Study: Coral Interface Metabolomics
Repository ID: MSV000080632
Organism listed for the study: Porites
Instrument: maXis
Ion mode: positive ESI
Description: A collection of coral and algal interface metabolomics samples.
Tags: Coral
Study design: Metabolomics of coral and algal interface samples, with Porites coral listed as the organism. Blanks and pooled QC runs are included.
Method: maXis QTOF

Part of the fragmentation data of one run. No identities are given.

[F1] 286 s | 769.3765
642.279 (100), 451.181 (52), 336.157 (50), 643.276 (50), 769.379 (48), 614.279 (31), 433.185 (30), 742.374 (27), 752.365 (26), 483.219 (25), 615.291 (25), 484.233 (24), 100.110 (24), 625.260 (20), 279.133 (20), 318.139 (20), 307.133 (19), 644.282 (18), 486.306 (17), 261.117 (17), 261.158 (17), 326.178 (17), 423.967 (17), 283.118 (16), 481.247 (16), 434.149 (16), 308.143 (15), 506.238 (15)

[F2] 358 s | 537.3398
420.309 (100), 421.310 (45), 421.233 (18), 476.236 (17), 375.335 (15), 149.094 (15), 232.042 (13), 360.209 (13), 381.197 (13), 420.360 (13), 145.006 (12), 260.085 (12), 79.016 (12), 229.081 (12), 273.146 (12), 236.111 (12), 391.256 (12), 180.058 (11), 140.062 (11), 351.267 (11), 533.034 (11), 323.226 (11), 224.131 (11), 417.155 (10), 467.088 (10), 219.112 (10), 438.189 (9), 167.968 (9)

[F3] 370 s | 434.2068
434.202 (100), 374.186 (28), 338.208 (28), 199.065 (21), 375.197 (19), 339.227 (17), 197.040 (16), 250.192 (15), 276.155 (15), 173.093 (15), 346.208 (15), 376.180 (15), 288.201 (15), 110.069 (14), 195.139 (14), 183.034 (13), 227.189 (13), 214.118 (13), 260.089 (13), 244.922 (13), 256.279 (12), 431.268 (12), 116.986 (12), 164.927 (12), 232.960 (12), 122.927 (12), 187.098 (12), 356.256 (12)

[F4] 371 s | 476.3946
476.396 (100), 306.762 (20), 199.077 (16), 351.853 (15), 135.076 (14), 95.076 (14), 155.081 (14), 97.071 (14), 197.116 (14), 195.117 (13), 441.179 (13), 164.101 (13), 225.112 (13), 370.270 (13), 355.168 (12), 433.000 (12), 381.209 (12), 415.404 (12), 250.048 (12), 381.062 (12), 423.154 (12), 113.057 (11), 357.145 (11), 250.847 (11), 209.047 (10), 254.985 (10), 180.942 (10), 123.921 (10)

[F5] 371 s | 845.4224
434.207 (100), 436.205 (40), 435.209 (37), 414.222 (9), 437.203 (6), 354.199 (5), 412.214 (4), 413.226 (4), 415.213 (3), 352.200 (3), 310.096 (2), 197.069 (2), 415.343 (2), 374.184 (2), 701.010 (2), 436.272 (2), 414.314 (2), 421.254 (2)

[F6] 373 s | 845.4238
434.207 (100), 436.207 (36), 435.210 (31), 387.206 (18), 209.075 (14), 494.227 (13), 412.253 (13), 463.042 (11), 775.285 (11), 365.200 (11), 194.124 (10), 315.189 (10), 117.087 (10), 322.055 (10), 700.325 (10), 318.210 (9), 291.213 (9), 401.101 (9), 462.247 (9), 217.961 (9), 300.127 (9), 407.255 (9), 475.036 (9), 338.214 (9), 813.244 (9), 274.215 (9), 530.257 (9), 655.406 (9)

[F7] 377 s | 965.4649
494.226 (100), 496.227 (31), 495.230 (27), 436.211 (16), 389.222 (16), 805.603 (16), 197.951 (15), 679.456 (14), 183.117 (13), 650.322 (13), 210.180 (13), 348.215 (13), 373.224 (13), 516.771 (13), 449.547 (13), 495.180 (12), 562.128 (12), 729.444 (12), 371.223 (12), 676.940 (12), 301.220 (12), 583.067 (12), 599.253 (12), 910.370 (12), 458.383 (12), 463.183 (12), 426.731 (11), 556.295 (11)

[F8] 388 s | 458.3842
458.386 (100), 236.151 (16), 105.072 (14), 161.105 (14), 131.086 (12), 414.416 (12), 103.040 (12), 114.089 (12), 128.065 (11), 366.139 (11), 166.068 (11), 351.302 (11), 380.304 (11), 119.085 (10), 141.088 (10), 177.014 (10), 340.224 (10), 140.030 (10), 372.849 (10), 125.092 (10), 155.178 (10), 281.109 (10), 224.159 (9), 133.117 (9), 191.007 (9), 371.150 (9), 442.190 (9), 160.971 (9)

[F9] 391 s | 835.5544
672.469 (100), 636.448 (67), 654.456 (59), 673.474 (53), 637.450 (28), 655.463 (22), 330.191 (21), 674.477 (21), 618.436 (14), 307.258 (10), 694.454 (10), 654.515 (9), 404.312 (8), 414.223 (8), 638.445 (8), 651.445 (7), 422.322 (7), 652.469 (7), 656.469 (6), 636.515 (5), 410.241 (5), 151.148 (5), 483.890 (5), 740.463 (5), 331.193 (5), 447.241 (5), 579.717 (5), 153.082 (5)

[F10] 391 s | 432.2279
432.228 (100), 155.017 (15), 246.062 (13), 396.252 (12), 375.263 (12), 222.077 (11), 241.052 (10), 397.276 (10), 152.144 (10), 409.207 (10), 291.152 (9), 401.244 (9), 188.038 (9), 147.043 (9), 196.865 (9), 217.113 (9), 105.074 (9), 248.065 (9), 131.081 (8), 203.182 (8), 284.267 (8), 169.013 (8), 424.295 (8), 151.067 (8), 328.271 (8), 345.221 (8), 199.111 (8), 237.041 (8)

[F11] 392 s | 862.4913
862.489 (100), 762.438 (55), 763.441 (27), 858.464 (13), 636.447 (13), 397.201 (12), 654.446 (12), 365.215 (12), 857.472 (11), 764.447 (11), 183.066 (10), 656.527 (10), 645.399 (9), 144.060 (9), 330.128 (9), 121.096 (9), 118.086 (9), 234.757 (8), 283.205 (8), 216.069 (8), 336.220 (8), 394.121 (8), 711.055 (8), 289.178 (8), 473.222 (8), 531.998 (8), 334.240 (8), 388.125 (8)

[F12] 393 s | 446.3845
446.388 (100), 231.053 (11), 301.182 (10), 144.099 (10), 418.269 (9), 248.156 (9), 177.094 (8), 231.089 (8), 274.176 (8), 410.126 (8), 359.196 (8), 301.227 (7), 216.191 (7), 264.273 (7), 289.087 (7), 209.916 (7), 232.976 (7), 343.167 (7), 162.113 (7), 283.282 (7), 172.113 (6), 187.145 (6), 226.986 (6), 186.058 (6), 302.185 (6), 147.118 (6), 220.117 (6), 236.121 (6)

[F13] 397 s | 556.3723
556.370 (100), 397.173 (12), 236.148 (10), 239.233 (9), 314.170 (9), 248.146 (8), 313.277 (7), 244.132 (7), 152.068 (7), 355.157 (7), 314.276 (7), 148.074 (6), 187.120 (6), 80.945 (6), 247.139 (6), 257.247 (6), 95.085 (6), 371.169 (5), 164.957 (5), 314.684 (5), 103.070 (5), 200.091 (5), 297.958 (5), 398.174 (5), 494.149 (5), 251.095 (5), 340.190 (5), 136.117 (5)

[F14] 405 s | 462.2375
462.237 (100), 162.090 (21), 250.180 (17), 177.088 (14), 210.238 (11), 394.234 (11), 272.157 (11), 194.047 (10), 373.251 (10), 201.068 (9), 157.063 (9), 238.055 (9), 149.092 (9), 213.063 (9), 233.137 (9), 240.050 (9), 127.029 (9), 149.133 (9), 161.127 (9), 135.080 (8), 147.053 (8), 167.040 (8), 202.160 (8), 104.004 (8), 101.012 (8), 237.059 (8), 320.210 (8), 150.101 (8)

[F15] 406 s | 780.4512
780.455 (100), 634.392 (48), 380.170 (25), 596.406 (21), 294.251 (16), 510.339 (15), 635.395 (15), 302.177 (14), 762.460 (14), 595.403 (13), 351.384 (13), 401.125 (13), 636.402 (13), 373.227 (12), 251.159 (12), 322.234 (12), 413.227 (12), 359.211 (12), 668.224 (12), 184.179 (11), 269.157 (11), 758.874 (11), 324.955 (10), 341.215 (10), 405.245 (10), 466.158 (10), 170.906 (10), 749.201 (10)

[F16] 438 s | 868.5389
868.541 (100), 551.326 (17), 395.178 (15), 358.766 (15), 683.424 (14), 665.477 (13), 540.587 (13), 146.059 (13), 850.971 (13), 362.056 (12), 313.993 (12), 727.276 (11), 602.781 (11), 661.174 (11), 355.093 (11), 411.135 (11), 465.826 (11), 554.588 (11), 253.159 (11), 701.494 (11), 794.492 (11), 364.986 (11), 482.346 (11), 792.123 (11), 483.329 (10), 358.216 (10), 608.249 (10), 308.107 (10)

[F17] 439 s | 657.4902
657.490 (100), 102.065 (18), 381.899 (17), 623.240 (16), 341.115 (15), 315.284 (15), 239.135 (14), 117.085 (13), 239.175 (13), 358.314 (12), 607.127 (12), 107.966 (12), 535.230 (12), 563.406 (12), 135.113 (12), 145.013 (12), 482.434 (12), 80.945 (12), 175.081 (12), 467.071 (12), 512.199 (12), 165.164 (12), 235.128 (12), 345.217 (12), 619.202 (11), 495.391 (11), 164.929 (11), 169.049 (11)

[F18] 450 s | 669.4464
669.449 (100), 380.226 (29), 446.276 (20), 447.277 (19), 587.524 (17), 243.132 (16), 441.269 (15), 385.173 (14), 143.083 (13), 239.052 (13), 365.199 (13), 387.248 (13), 337.234 (13), 224.262 (13), 392.251 (12), 271.162 (12), 196.867 (12), 175.104 (12), 381.230 (12), 258.165 (12), 420.253 (12), 643.410 (12), 431.255 (11), 635.468 (11), 354.314 (11), 395.285 (11), 667.389 (11), 640.449 (11)

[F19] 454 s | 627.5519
325.268 (100), 326.273 (24), 205.158 (18), 581.277 (7), 624.412 (7), 607.253 (7), 609.264 (7), 589.241 (7), 582.281 (6), 297.183 (6), 216.259 (6), 97.100 (5), 278.926 (5), 85.065 (5), 558.693 (5), 171.821 (5), 205.196 (5), 347.207 (5), 553.299 (5), 93.047 (5), 625.266 (5), 135.085 (5), 248.817 (5), 399.148 (5), 69.063 (5), 105.069 (5), 173.132 (5), 612.499 (5)

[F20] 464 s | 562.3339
562.335 (100), 338.157 (71), 176.065 (42), 241.104 (38), 339.163 (19), 177.068 (14), 121.102 (10), 535.226 (10), 312.836 (10), 236.169 (9), 355.254 (9), 366.241 (9), 371.192 (8), 310.302 (8), 344.228 (8), 438.044 (8), 560.433 (8), 280.122 (8), 338.095 (8), 135.108 (8), 175.075 (8), 138.905 (8), 265.182 (8), 90.939 (7), 175.112 (7), 185.043 (7), 433.189 (7), 285.092 (7)

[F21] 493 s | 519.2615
519.260 (100), 211.090 (10), 439.311 (10), 169.099 (9), 201.161 (9), 349.196 (9), 151.070 (9), 246.874 (9), 116.074 (8), 263.160 (8), 104.102 (8), 113.095 (8), 104.047 (7), 178.053 (7), 171.005 (7), 251.137 (7), 337.107 (7), 337.275 (7), 402.217 (7), 211.038 (7), 517.357 (7), 485.339 (6), 252.045 (6), 227.142 (6), 419.230 (6), 453.358 (6), 462.184 (6), 239.121 (6)

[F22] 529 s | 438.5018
438.508 (100), 225.118 (13), 285.146 (13), 199.103 (13), 296.191 (12), 105.068 (11), 214.258 (11), 293.140 (11), 123.117 (10), 213.096 (10), 314.301 (10), 168.002 (10), 213.070 (10), 82.957 (9), 289.202 (9), 182.889 (8), 336.122 (8), 149.097 (7), 173.140 (7), 147.010 (7), 436.320 (6), 242.300 (5), 423.158 (5), 248.165 (4)

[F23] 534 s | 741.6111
741.613 (100), 380.315 (37), 116.068 (24), 439.386 (19), 420.781 (17), 369.782 (14), 367.780 (11), 364.824 (11), 256.819 (10), 370.736 (10), 258.821 (9), 381.317 (9), 367.814 (9), 316.774 (7), 126.130 (7), 424.782 (6), 321.245 (6), 362.823 (6), 422.776 (6), 122.111 (6), 121.105 (6), 372.733 (5), 209.155 (5), 436.435 (5), 201.177 (5), 365.784 (5), 74.999 (5), 713.145 (5)

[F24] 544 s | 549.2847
549.282 (100), 522.292 (20), 269.038 (20), 521.290 (15), 433.208 (14), 447.214 (14), 461.232 (13), 176.108 (12), 111.040 (12), 153.080 (11), 195.000 (11), 260.169 (11), 268.771 (11), 344.660 (11), 121.100 (10), 303.190 (10), 388.685 (10), 201.166 (10), 182.864 (9), 406.209 (9), 224.006 (9), 405.200 (9), 448.170 (9), 449.294 (9), 435.251 (9), 167.986 (9), 299.157 (9), 392.799 (9)

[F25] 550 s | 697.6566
360.323 (100), 361.328 (20), 695.589 (15), 127.036 (10), 360.372 (8), 111.081 (7), 149.060 (7), 178.112 (7), 218.057 (7), 246.914 (7), 395.420 (7), 265.982 (7), 523.508 (7), 556.249 (7), 323.112 (7), 105.110 (7), 282.276 (7), 417.127 (7), 345.805 (6), 159.115 (6), 363.310 (6), 585.474 (6), 404.928 (6), 318.238 (6), 435.402 (6), 235.126 (6), 313.934 (6), 362.334 (6)

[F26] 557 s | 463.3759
184.883 (100), 173.129 (91), 95.080 (71), 161.127 (70), 96.086 (66), 135.043 (66), 125.099 (65), 213.162 (64), 139.071 (63), 270.315 (61), 213.993 (57), 165.088 (55), 246.071 (55), 217.186 (53), 135.925 (52), 172.132 (52), 434.759 (52), 242.288 (51), 427.244 (51), 119.083 (50), 447.375 (50), 259.055 (49), 461.350 (49), 91.026 (48), 185.132 (48), 461.234 (47), 191.177 (46), 264.054 (46)

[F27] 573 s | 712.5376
234.222 (100), 235.225 (37), 217.207 (21), 547.346 (18), 695.511 (18), 319.162 (13), 293.313 (12), 500.504 (12), 185.159 (11), 519.546 (11), 694.520 (11), 123.038 (11), 502.488 (11), 198.856 (11), 177.165 (10), 228.110 (10), 552.528 (10), 152.149 (10), 236.232 (10), 399.165 (10), 446.716 (10), 284.290 (9), 539.429 (9), 501.502 (9), 710.632 (9), 285.280 (9), 215.990 (9), 270.123 (9)

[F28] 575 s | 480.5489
480.548 (100), 310.114 (21), 332.306 (16), 201.164 (16), 254.045 (15), 107.090 (15), 129.007 (15), 201.127 (15), 283.202 (14), 88.073 (13), 182.086 (13), 203.054 (13), 228.263 (13), 396.658 (12), 349.188 (12), 80.947 (12), 295.086 (12), 335.146 (12), 347.793 (12), 143.083 (12), 277.878 (11), 309.110 (11), 184.892 (11), 300.810 (11), 95.049 (11), 125.063 (11), 193.032 (11), 209.067 (11)

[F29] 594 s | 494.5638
494.564 (100), 270.318 (8), 221.082 (8), 492.557 (7), 242.284 (7), 298.356 (6), 93.066 (6), 243.282 (5), 95.079 (5), 224.006 (5), 104.100 (5), 80.945 (5), 168.040 (5), 249.142 (5), 145.020 (4), 295.198 (4), 363.177 (4), 124.085 (4), 181.094 (4), 309.095 (4), 391.309 (4), 492.378 (4), 233.184 (4), 285.031 (4), 166.131 (4), 161.038 (4), 233.021 (4), 145.097 (4)

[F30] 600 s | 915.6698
469.331 (100), 470.330 (42), 149.022 (18), 314.776 (11), 235.785 (9), 448.154 (9), 471.331 (9), 252.269 (8), 146.054 (8), 632.491 (8), 155.088 (8), 265.124 (8), 469.231 (8), 469.394 (8), 501.054 (8), 215.047 (7), 349.281 (7), 447.359 (7), 585.984 (7), 799.525 (7), 471.399 (7), 469.459 (7), 765.458 (7), 787.526 (7), 167.024 (7), 466.161 (7), 911.600 (7), 911.792 (7)

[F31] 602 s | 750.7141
430.695 (100), 432.694 (64), 374.738 (53), 425.739 (43), 428.704 (42), 488.657 (38), 372.738 (37), 429.737 (31), 483.700 (27), 434.691 (24), 427.739 (23), 431.727 (22), 376.735 (21), 370.745 (18), 399.269 (17), 378.734 (16), 485.697 (15), 318.775 (14), 258.821 (14), 488.243 (14), 580.992 (14), 429.121 (13), 166.086 (13), 234.021 (13), 480.752 (13), 484.746 (13), 323.799 (12), 648.071 (12)

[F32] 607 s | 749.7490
432.688 (100), 430.697 (87), 372.737 (71), 427.738 (56), 370.738 (49), 374.734 (44), 376.732 (41), 425.744 (37), 428.696 (36), 429.732 (36), 371.774 (26), 431.733 (26), 434.687 (26), 256.824 (25), 482.743 (21), 485.714 (21), 488.653 (21), 484.734 (20), 483.706 (20), 123.042 (19), 323.155 (19), 254.822 (18), 480.747 (18), 345.132 (17), 431.202 (17), 117.089 (16), 124.963 (16), 366.112 (16)

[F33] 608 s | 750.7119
430.692 (100), 432.691 (81), 374.735 (67), 372.736 (43), 428.706 (42), 376.733 (37), 434.688 (37), 254.823 (28), 429.737 (25), 196.861 (22), 486.661 (22), 258.817 (21), 431.727 (20), 481.705 (20), 427.738 (18), 487.680 (18), 198.858 (17), 159.059 (17), 370.746 (17), 371.774 (17), 486.700 (17), 285.162 (15), 432.752 (15), 478.754 (15), 343.771 (14), 301.057 (14), 427.790 (14), 166.095 (14)

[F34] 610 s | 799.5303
799.529 (100), 497.305 (22), 258.818 (13), 543.298 (11), 256.820 (11), 225.165 (11), 179.147 (10), 196.862 (10), 272.142 (10), 402.724 (10), 346.008 (10), 427.195 (10), 681.213 (10), 681.322 (10), 186.126 (9), 201.166 (9), 239.235 (9), 377.075 (9), 178.902 (9), 184.073 (9), 191.040 (9), 425.725 (9), 359.263 (8), 448.667 (8), 683.212 (8), 86.102 (8), 202.050 (8), 498.318 (8)

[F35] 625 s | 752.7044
430.694 (100), 432.694 (88), 488.653 (56), 428.694 (40), 254.820 (30), 374.735 (30), 372.737 (29), 258.820 (23), 378.725 (22), 434.689 (22), 429.734 (22), 486.659 (20), 482.740 (19), 316.774 (19), 436.687 (18), 370.746 (17), 487.689 (16), 483.699 (15), 485.697 (15), 318.766 (15), 431.723 (14), 480.741 (14), 538.701 (13), 376.737 (13), 324.832 (13), 160.056 (12), 427.733 (12), 256.821 (12)

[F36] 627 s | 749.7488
430.697 (100), 432.692 (79), 374.734 (67), 372.737 (56), 481.700 (53), 256.816 (47), 428.699 (47), 427.742 (38), 483.694 (36), 370.741 (32), 376.732 (31), 425.738 (30), 488.654 (26), 424.772 (25), 222.875 (24), 429.735 (23), 434.691 (23), 258.816 (21), 482.741 (21), 198.857 (20), 426.788 (18), 482.333 (17), 485.699 (16), 353.233 (16), 375.235 (16), 369.776 (15), 127.068 (15), 486.653 (15)

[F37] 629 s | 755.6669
490.655 (100), 488.654 (75), 430.697 (63), 432.693 (57), 436.688 (49), 486.663 (48), 256.821 (41), 434.692 (33), 483.704 (29), 429.735 (24), 428.695 (24), 372.740 (23), 492.654 (20), 494.654 (20), 312.778 (17), 546.619 (16), 427.734 (16), 544.617 (16), 232.094 (15), 232.912 (15), 487.693 (15), 190.095 (15), 376.736 (15), 454.671 (15), 541.654 (15), 200.871 (14), 396.754 (14), 320.079 (14)

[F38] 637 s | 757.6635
490.651 (100), 434.690 (58), 546.613 (54), 430.696 (51), 488.654 (50), 432.690 (38), 254.822 (34), 372.736 (33), 489.689 (26), 544.617 (24), 545.652 (24), 258.816 (22), 196.862 (21), 374.730 (20), 370.734 (18), 318.773 (17), 543.658 (17), 436.683 (17), 548.611 (17), 82.944 (16), 101.057 (16), 165.082 (15), 700.669 (15), 390.701 (14), 602.565 (14), 243.083 (14), 314.786 (14), 438.680 (13)

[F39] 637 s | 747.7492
372.735 (100), 428.696 (96), 371.776 (65), 370.736 (48), 432.694 (48), 374.732 (48), 430.696 (47), 376.730 (33), 256.823 (31), 429.734 (30), 314.779 (29), 425.742 (28), 485.695 (28), 477.778 (26), 369.775 (25), 258.810 (25), 367.785 (25), 481.698 (25), 686.388 (24), 479.787 (23), 478.755 (23), 179.066 (19), 422.779 (18), 424.785 (18), 482.737 (17), 426.776 (17), 483.700 (17), 427.739 (16)

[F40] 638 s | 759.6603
488.652 (100), 546.613 (95), 434.689 (92), 430.696 (81), 548.607 (53), 432.690 (43), 256.821 (43), 372.732 (43), 376.729 (38), 544.622 (29), 254.821 (27), 258.819 (27), 486.655 (27), 428.704 (26), 436.684 (25), 174.006 (22), 587.539 (22), 211.031 (21), 196.860 (20), 303.068 (19), 312.787 (19), 370.741 (19), 489.698 (18), 604.572 (17), 251.085 (17), 474.675 (17), 544.653 (17), 546.694 (17)

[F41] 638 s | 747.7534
374.732 (100), 372.735 (87), 430.695 (78), 370.740 (66), 428.699 (58), 425.741 (55), 427.735 (51), 432.690 (38), 367.791 (38), 423.741 (33), 483.698 (32), 482.731 (31), 424.778 (30), 480.739 (27), 369.779 (27), 256.819 (27), 481.705 (23), 376.732 (23), 254.820 (21), 607.387 (20), 371.774 (20), 486.653 (20), 431.728 (19), 485.701 (18), 293.091 (18), 478.744 (18), 429.736 (17), 196.866 (17)

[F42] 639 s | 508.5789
508.577 (100), 184.888 (19), 101.071 (16), 120.100 (15), 254.252 (15), 123.075 (15), 167.052 (15), 223.085 (12), 388.254 (12), 168.040 (12), 505.354 (12), 254.829 (12), 505.423 (12), 506.577 (12), 104.043 (12), 491.298 (11), 223.034 (10), 232.075 (10), 273.119 (10), 465.148 (10), 299.091 (10), 506.326 (10), 254.052 (10), 470.402 (10), 142.935 (9), 269.120 (9), 290.036 (9), 418.138 (9)

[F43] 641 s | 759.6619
490.651 (100), 546.614 (59), 488.658 (49), 548.608 (49), 432.690 (46), 434.688 (40), 428.698 (33), 254.824 (25), 430.695 (19), 258.813 (18), 370.733 (17), 256.821 (17), 374.737 (16), 372.738 (15), 544.607 (14), 146.052 (13), 487.694 (13), 312.144 (12), 581.466 (12), 314.779 (12), 466.398 (12), 96.922 (12), 386.719 (12), 198.861 (12), 233.024 (11), 326.006 (11), 168.074 (11), 436.681 (11)

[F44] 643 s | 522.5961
522.601 (100), 198.859 (20), 149.015 (14), 332.159 (14), 305.066 (13), 164.930 (12), 200.857 (12), 260.820 (12), 142.894 (12), 140.037 (12), 520.363 (11), 284.291 (11), 341.201 (11), 287.093 (11), 344.288 (11), 449.208 (11), 254.085 (11), 269.193 (11), 347.027 (11), 254.053 (10), 462.381 (10), 82.943 (10), 256.815 (10), 233.031 (10), 147.015 (9), 322.242 (9), 231.060 (9), 314.788 (9)

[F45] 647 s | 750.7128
430.698 (100), 432.692 (59), 488.657 (48), 428.696 (40), 376.732 (38), 372.730 (36), 483.701 (32), 374.733 (30), 254.824 (23), 256.818 (23), 258.816 (23), 370.741 (21), 434.690 (19), 429.733 (16), 487.706 (16), 371.771 (16), 430.768 (15), 534.703 (15), 378.730 (15), 485.695 (14), 427.740 (14), 478.744 (13), 316.784 (13), 480.747 (13), 431.776 (12), 431.804 (12), 130.161 (11), 425.743 (11)

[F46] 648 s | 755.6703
490.655 (100), 488.658 (88), 432.692 (62), 434.694 (51), 430.700 (41), 374.735 (32), 487.697 (31), 492.652 (30), 546.614 (29), 486.664 (20), 256.820 (20), 254.820 (17), 428.699 (17), 370.742 (16), 548.599 (16), 314.778 (15), 372.743 (14), 312.779 (14), 379.810 (13), 429.741 (13), 485.704 (13), 355.206 (11), 215.123 (11), 258.817 (11), 468.874 (11), 255.020 (11), 424.230 (10), 189.111 (10)

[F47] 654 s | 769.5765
256.819 (100), 372.735 (63), 430.693 (48), 608.568 (47), 490.653 (41), 254.822 (37), 374.732 (37), 606.565 (37), 546.610 (36), 432.693 (30), 550.609 (29), 610.565 (26), 548.610 (24), 552.608 (23), 367.779 (21), 664.531 (20), 316.774 (20), 312.783 (19), 314.773 (18), 554.617 (17), 546.701 (17), 490.735 (16), 222.901 (16), 666.530 (16), 434.693 (15), 211.109 (15), 446.672 (14), 428.706 (14)

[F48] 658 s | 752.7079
430.695 (100), 432.693 (69), 434.690 (54), 488.655 (51), 486.655 (47), 372.737 (30), 490.651 (30), 483.699 (27), 485.692 (26), 428.702 (26), 254.821 (23), 376.733 (22), 258.814 (22), 487.691 (22), 370.744 (20), 312.779 (18), 256.815 (16), 374.728 (16), 478.738 (16), 436.675 (15), 543.648 (15), 260.804 (14), 237.108 (12), 372.809 (12), 481.706 (11), 431.743 (11), 425.740 (11), 429.731 (11)

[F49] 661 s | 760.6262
490.653 (100), 492.651 (88), 488.657 (79), 548.613 (79), 546.620 (67), 550.609 (60), 374.733 (38), 434.696 (35), 432.697 (35), 430.697 (34), 436.692 (32), 258.816 (30), 256.817 (28), 372.739 (28), 370.744 (27), 428.702 (26), 544.623 (25), 486.656 (24), 254.823 (20), 378.724 (17), 602.576 (17), 207.089 (17), 438.679 (16), 606.575 (16), 312.783 (16), 547.677 (16), 188.159 (15), 485.704 (15)

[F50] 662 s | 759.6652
490.653 (100), 548.614 (61), 546.615 (59), 488.655 (48), 256.818 (45), 494.654 (41), 254.822 (39), 432.695 (37), 486.662 (37), 434.696 (33), 430.701 (33), 492.650 (32), 543.662 (31), 550.609 (30), 372.746 (26), 198.864 (24), 258.821 (20), 544.621 (20), 233.039 (18), 376.731 (17), 548.674 (16), 370.742 (15), 235.182 (14), 494.729 (14), 313.164 (13), 268.271 (13), 318.786 (13), 260.823 (12)

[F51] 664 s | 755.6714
432.697 (100), 488.655 (98), 434.693 (66), 430.699 (61), 490.656 (54), 492.651 (39), 256.821 (35), 372.739 (29), 436.685 (25), 486.657 (23), 258.819 (22), 428.697 (22), 374.735 (19), 487.694 (19), 370.738 (17), 429.729 (14), 541.671 (14), 485.703 (13), 546.615 (12), 431.730 (12), 124.090 (12), 432.763 (12), 250.977 (11), 254.826 (11), 333.196 (11), 232.112 (11), 483.719 (11), 435.918 (10)
